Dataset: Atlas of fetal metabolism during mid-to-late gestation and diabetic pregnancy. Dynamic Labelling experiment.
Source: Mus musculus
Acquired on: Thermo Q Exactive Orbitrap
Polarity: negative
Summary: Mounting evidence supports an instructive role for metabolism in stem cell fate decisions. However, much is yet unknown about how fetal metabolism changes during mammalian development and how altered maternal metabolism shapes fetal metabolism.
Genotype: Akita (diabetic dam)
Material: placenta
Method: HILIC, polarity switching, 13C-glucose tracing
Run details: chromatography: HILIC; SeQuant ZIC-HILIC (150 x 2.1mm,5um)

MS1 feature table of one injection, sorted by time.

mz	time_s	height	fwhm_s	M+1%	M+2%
86.0232	289	5.4e4	27	-	-
434.2098	289	4.2e4	15	-	-
128.0700	289	3.9e4	31	-	-
284.0348	289	3.8e4	27	-	-
154.0605	289	3.7e4	34	-	-
249.0062	289	3.7e4	12	-	-
201.0864	289	3.5e4	24	-	-
117.0672	289	3.4e4	21	-	-
252.0215	289	3.4e4	15	-	-
222.0344	289	3.2e4	27	-	-
220.0812	289	3.1e4	24	-	-
127.0496	289	3.0e4	83	-	-
204.0783	289	2.7e4	12	-	-
226.1069	289	2.3e4	86	-	-
847.4458	289	2.2e4	15	-	-
211.0821	289	2.2e4	18	-	-
518.1913	289	2.1e4	18	-	-
294.1776	289	2.1e4	83	-	-
534.1656	289	2.1e4	21	-	-
199.0596	289	2.0e4	113	-	-
212.0580	289	2.0e4	18	-	-
127.9710	289	1.9e4	18	-	-
307.1649	289	1.9e4	76	-	-
188.0912	289	1.9e4	67	-	-
143.0445	289	1.8e4	18	-	-
155.1060	289	1.8e4	132	-	-
512.1838	289	1.7e4	12	-	-
150.0214	289	1.6e4	12	-	-
127.0133	289	1.6e4	15	-	-
629.2623	289	1.5e4	12	-	-
133.0499	289	1.4e4	119	-	-
651.2440	289	1.4e4	18	-	-
158.0595	289	1.3e4	12	-	-
227.0911	289	1.2e4	76	-	-
150.0002	289	1.2e4	90	-	-
255.1315	289	1.2e4	15	-	-
154.9580	289	1.1e4	70	-	-
155.0808	289	1.1e4	31	-	-
242.1747	289	9.9e3	28	-	-
253.0179	291	1.3e5	18	-	-
116.0664	291	5.4e4	12	-	-
417.0873	291	5.1e4	24	-	-
103.0385	291	5.0e4	31	-	-
151.0181	291	4.9e4	19	-	-
256.0193	291	3.8e4	24	-	-
187.0960	291	3.5e4	172	-	-
238.0085	291	2.5e4	24	-	-
227.1021	291	2.5e4	37	-	-
199.0959	291	2.5e4	57	-	-
113.0703	291	2.3e4	15	-	-
307.0830	291	2.2e4	12	-	-
187.0597	291	2.1e4	66	-	-
141.0904	291	1.8e4	132	-	-
315.9825	291	1.7e4	12	-	-
746.3415	291	1.6e4	12	-	-
201.0754	291	1.5e4	106	-	-
172.0963	291	1.5e4	42	-	-
297.2420	291	1.5e4	135	-	-
170.0936	291	1.4e4	15	-	-
319.1494	291	1.4e4	12	-	-
241.1179	291	1.2e4	34	-	-
108.0187	295	1.1e5	22	-	-
152.0215	295	9.4e4	18	-	-
246.1081	295	7.1e4	21	-	-
338.1076	295	7.0e4	25	-	-
300.0090	295	6.6e4	21	-	-
373.0973	295	4.6e4	24	-	-
161.0551	295	4.5e4	18	-	-
166.0458	295	2.4e4	106	-	-
236.1040	295	2.1e4	99	-	-
72.9916	295	1.6e4	76	-	-
215.0545	295	1.4e4	129	-	-
188.9804	298	5.2e4	19	-	-
321.9907	298	3.6e4	15	-	-
151.0295	298	3.4e4	19	-	-
337.9645	298	3.4e4	12	-	-
166.0601	298	3.0e4	116	-	-
278.0009	298	2.9e4	31	-	-
343.1128	298	2.4e4	21	-	-
221.1532	298	1.9e4	135	-	-
94.9821	298	1.8e4	34	-	-
121.0501	298	1.8e4	83	-	-
228.9732	298	1.4e4	12	-	-
260.9043	298	1.3e4	12	-	-
149.0438	300	1.5e5	16	-	-
108.0278	300	9.0e4	16	-	-
119.0333	300	7.7e4	19	-	-
302.0534	300	4.3e4	13	-	-
177.0389	300	2.6e4	28	-	-
223.0269	300	2.3e4	141	-	-
188.9377	304	5.9e4	32	-	-
152.0466	304	4.9e4	16	-	-
162.9587	304	3.6e4	19	-	-
228.9304	304	3.0e4	23	-	-
432.8134	304	2.9e4	20	-	-
164.9533	304	2.4e4	147	-	-
206.9484	304	1.8e4	29	-	-
253.9048	304	1.7e4	26	-	-
92.0490	304	1.6e4	13	-	-
417.1780	304	1.4e4	13	-	-
302.0426	304	1.3e4	45	-	-
176.0310	304	1.1e4	13	-	-
196.0634	304	1.0e4	19	-	-
154.0493	307	1.4e5	19	-	-
136.0387	307	1.1e5	22	-	-
244.9043	307	1.1e5	29	-	-
326.8498	307	1.0e5	33	-	-
254.0327	307	8.0e4	22	-	-
110.0595	307	7.1e4	19	-	-
448.7873	307	4.6e4	26	-	-
310.8761	307	4.5e4	26	-	-
366.8420	307	4.0e4	23	-	-
226.9949	307	4.0e4	20	-	-
278.8437	307	2.0e4	17	-	-
350.8683	307	1.7e4	17	-	-
246.0558	307	1.6e4	17	-	-
328.8478	307	1.6e4	23	-	-
132.8662	307	1.6e4	19	-	-
228.9920	307	1.5e4	17	-	-
327.9835	307	1.3e4	23	-	-
210.9812	307	1.2e4	13	-	-
146.0806	310	1.7e5	23	-	-
131.0446	310	1.6e5	20	-	-
292.1653	310	7.9e4	22	-	-
382.8160	310	7.0e4	30	-	-
222.0968	310	6.4e4	23	-	-
166.0163	310	4.2e4	44	-	-
212.0219	310	3.0e4	13	-	-
206.9098	310	2.7e4	39	-	-
290.9392	310	2.0e4	13	-	-
208.9929	310	1.7e4	13	-	-
150.9899	310	1.7e4	13	-	-
466.7591	310	1.6e4	23	-	-
126.0543	310	1.2e4	38	-	-
384.8144	310	1.1e4	20	-	-
446.0951	310	1.1e4	23	-	-
278.0869	310	1.0e4	13	-	-
122.0232	310	9.8e3	16	-	-
163.0595	314	1.6e5	23	-	-
242.0769	314	1.2e5	20	-	-
169.0004	314	7.1e4	20	-	-
178.9324	314	5.6e4	39	-	-
241.0927	314	3.9e4	29	-	-
504.7534	314	2.3e4	26	-	-
229.0468	314	2.3e4	17	-	-
337.1600	314	2.0e4	13	-	-
200.0532	314	1.9e4	24	-	-
175.0597	314	1.8e4	40	-	-
409.9286	314	1.8e4	23	-	-
94.9822	314	1.7e4	23	-	-
133.0642	314	9.0e3	33	-	-
139.0416	317	1.8e5	20	-	-
138.0383	317	1.3e5	20	-	-
270.0641	317	7.9e4	20	-	-
216.0265	317	6.7e4	17	-	-
464.7611	317	5.7e4	30	-	-
156.0623	317	3.8e4	17	-	-
117.0672	317	3.5e4	14	-	-
172.0364	317	3.2e4	14	-	-
127.0384	317	3.1e4	26	-	-
145.0491	317	2.6e4	102	-	-
262.8766	317	2.5e4	30	-	-
183.0396	317	2.3e4	17	-	-
341.1448	317	1.9e4	13	-	-
324.0708	317	1.4e4	13	-	-
211.0380	317	1.4e4	13	-	-
455.0951	317	1.4e4	26	-	-
162.9060	317	1.1e4	17	-	-
206.0291	317	1.0e4	17	-	-
342.8236	320	1.6e5	33	-	-
391.5694	320	9.6e4	17	31	-
784.1464	320	7.2e4	29	31	-
281.0168	320	6.7e4	20	-	-
202.0818	320	5.6e4	41	-	-
265.0429	320	5.4e4	20	-	-
269.8788	320	4.1e4	36	-	-
132.0285	320	3.6e4	20	-	-
325.8449	320	2.5e4	26	-	-
166.0586	320	2.4e4	109	-	-
202.1182	320	2.3e4	23	-	-
391.8165	320	2.1e4	23	-	-
186.1119	320	2.1e4	135	-	-
283.0675	320	2.0e4	17	-	-
116.0767	320	2.0e4	44	-	-
187.9326	320	1.9e4	36	-	-
586.6989	320	1.8e4	23	-	-
255.0871	320	1.8e4	35	-	-
124.0500	320	1.7e4	42	-	-
203.9068	320	1.7e4	33	-	-
343.9571	320	1.6e4	26	-	-
169.0853	320	1.4e4	65	-	-
205.9151	320	1.0e4	23	-	-
122.0342	320	9.8e3	20	-	-
398.7897	324	9.2e4	30	-	-
414.7637	324	7.6e4	24	-	-
258.1810	324	7.3e4	17	-	-
480.7351	324	7.1e4	24	-	-
285.8527	324	6.0e4	27	72	-
278.8507	324	4.5e4	24	-	-
344.8214	324	3.2e4	33	-	-
